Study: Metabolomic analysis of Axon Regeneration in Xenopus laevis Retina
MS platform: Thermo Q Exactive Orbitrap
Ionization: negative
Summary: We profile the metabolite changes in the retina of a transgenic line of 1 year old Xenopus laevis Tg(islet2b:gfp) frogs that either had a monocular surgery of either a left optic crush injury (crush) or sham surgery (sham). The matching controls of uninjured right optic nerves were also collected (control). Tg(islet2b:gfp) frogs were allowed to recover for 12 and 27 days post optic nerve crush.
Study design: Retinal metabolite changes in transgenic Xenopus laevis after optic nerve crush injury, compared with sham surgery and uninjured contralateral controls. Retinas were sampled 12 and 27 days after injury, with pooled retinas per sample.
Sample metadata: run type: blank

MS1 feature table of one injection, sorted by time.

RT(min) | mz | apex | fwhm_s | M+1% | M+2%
0.24 | 172.1473 | 7.7e3 | 16 | - | -
0.24 | 172.0731 | 4.7e3 | 14 | - | -
0.24 | 143.9034 | 3.4e3 | 23 | - | -
0.24 | 140.0042 | 2.6e3 | 12 | - | -
0.28 | 132.8829 | 3.7e3 | 37 | - | -
0.35 | 146.9649 | 1.9e4 | 13 | - | -
0.35 | 128.9584 | 1.8e4 | 13 | - | -
0.35 | 257.7679 | 1.7e4 | 13 | - | -
0.35 | 145.9407 | 1.3e4 | 11 | - | -
0.35 | 223.7920 | 1.0e4 | 9 | - | -
0.35 | 236.7584 | 9.7e3 | 11 | - | -
0.35 | 335.8619 | 7.6e3 | 9 | - | -
0.35 | 161.8414 | 6.1e3 | 13 | - | -
0.35 | 183.8475 | 3.1e3 | 16 | - | -
0.38 | 172.0936 | 7.6e3 | 14 | - | -
0.38 | 164.8623 | 2.2e3 | 23 | - | -
0.48 | 181.8768 | 2.2e3 | 26 | - | -
0.52 | 139.8959 | 1.9e4 | 23 | - | -
0.52 | 132.8638 | 1.4e4 | 11 | - | -
0.52 | 237.7951 | 9.0e3 | 25 | - | -
0.52 | 162.8653 | 8.8e3 | 32 | - | -
0.52 | 173.0935 | 7.0e3 | 12 | - | -
0.52 | 230.8274 | 6.2e3 | 31 | - | -
0.52 | 94.0034 | 4.2e3 | 28 | - | -
0.52 | 220.0990 | 3.7e3 | 17 | - | -
0.52 | 270.7934 | 3.1e3 | 29 | - | -
0.52 | 191.8340 | 2.9e3 | 19 | - | -
0.52 | 167.0044 | 1.9e3 | 11 | - | -
0.56 | 91.8757 | 2.5e3 | 23 | - | -
0.63 | 182.8736 | 2.0e4 | 25 | - | -
0.63 | 181.8602 | 9.3e3 | 27 | - | -
0.63 | 202.8693 | 6.1e3 | 20 | - | -
0.63 | 165.0184 | 2.7e3 | 35 | - | -
0.63 | 204.8665 | 2.4e3 | 21 | - | -
0.66 | 139.8959 | 2.0e4 | 15 | - | -
0.66 | 132.8259 | 4.3e3 | 24 | - | -
0.66 | 299.8166 | 2.7e3 | 32 | - | -
0.66 | 116.9332 | 2.6e3 | 35 | - | -
0.66 | 87.7149 | 2.5e3 | 38 | - | -
0.73 | 223.8030 | 1.0e4 | 24 | - | -
0.73 | 179.8790 | 8.7e3 | 26 | - | -
0.73 | 186.9816 | 4.8e3 | 26 | - | -
0.73 | 256.8338 | 3.7e3 | 13 | - | -
0.73 | 278.7768 | 3.4e3 | 25 | - | -
0.73 | 240.9931 | 3.4e3 | 19 | - | -
0.73 | 729.0543 | 3.3e3 | 28 | - | -
0.73 | 88.0027 | 3.1e3 | 29 | - | -
0.73 | 310.9617 | 2.6e3 | 11 | - | -
0.77 | 172.0647 | 4.6e3 | 24 | - | -
0.77 | 271.7435 | 3.2e3 | 25 | - | -
0.81 | 267.7480 | 1.8e4 | 45 | - | -
0.81 | 265.7500 | 9.9e3 | 59 | - | -
0.81 | 212.8814 | 4.4e3 | 43 | - | -
0.81 | 202.9108 | 3.6e3 | 31 | - | -
0.84 | 335.7375 | 1.9e4 | 19 | - | -
0.84 | 333.7395 | 1.3e4 | 22 | - | -
0.84 | 214.8325 | 1.1e4 | 31 | - | -
0.84 | 337.7356 | 1.1e4 | 22 | - | -
0.84 | 318.7242 | 9.5e3 | 22 | - | -
0.84 | 403.6617 | 5.5e3 | 11 | - | -
0.84 | 401.6638 | 4.3e3 | 14 | - | -
0.84 | 112.9962 | 3.5e3 | 33 | - | -
0.84 | 224.7952 | 3.5e3 | 60 | - | -
0.84 | 405.6595 | 3.1e3 | 21 | - | -
0.84 | 356.6806 | 3.0e3 | 29 | - | -
0.84 | 216.8296 | 2.9e3 | 42 | - | -
0.87 | 134.8608 | 1.2e4 | 22 | - | -
0.87 | 459.2905 | 8.2e3 | 39 | 28 | -
0.87 | 163.1114 | 2.7e3 | 21 | - | -
0.87 | 112.9721 | 2.6e3 | 23 | - | -
0.91 | 112.9865 | 1.5e4 | 16 | - | -
0.91 | 353.2122 | 1.4e4 | 39 | 28 | -
0.91 | 172.0270 | 7.9e3 | 16 | - | -
0.91 | 294.8800 | 5.3e3 | 41 | - | -
0.91 | 208.0693 | 4.5e3 | 23 | - | -
0.91 | 159.9808 | 4.2e3 | 14 | - | -
0.91 | 112.9523 | 3.4e3 | 43 | - | -
0.91 | 223.0194 | 2.0e3 | 11 | - | -
0.96 | 130.9826 | 1.1e4 | 28 | - | -
0.96 | 496.1089 | 2.6e3 | 28 | - | -
0.96 | 636.3688 | 1.9e3 | 16 | - | -
1.07 | 223.7932 | 1.1e4 | 37 | - | -
1.07 | 221.8057 | 5.2e3 | 19 | - | -
1.07 | 134.9064 | 4.3e3 | 14 | - | -
1.07 | 279.0557 | 3.1e3 | 19 | - | -
1.07 | 163.8462 | 2.7e3 | 17 | - | -
1.11 | 90.9940 | 7.0e3 | 18 | - | -
1.11 | 196.8532 | 2.8e3 | 14 | - | -
1.15 | 217.0419 | 2.6e3 | 37 | - | -
1.19 | 332.9220 | 4.0e3 | 35 | - | -
1.23 | 316.9479 | 1.8e4 | 14 | - | -
1.23 | 197.9626 | 1.7e4 | 10 | - | -
1.23 | 126.8798 | 1.3e4 | 12 | - | -
1.23 | 119.9458 | 1.2e4 | 10 | - | -
1.23 | 128.8771 | 9.6e3 | 35 | - | -
1.23 | 264.9344 | 9.3e3 | 10 | - | -
1.23 | 384.9355 | 7.7e3 | 68 | - | -
1.23 | 248.8869 | 7.0e3 | 21 | - | -
1.23 | 238.9314 | 6.8e3 | 35 | - | -
1.23 | 265.9508 | 6.8e3 | 30 | - | -
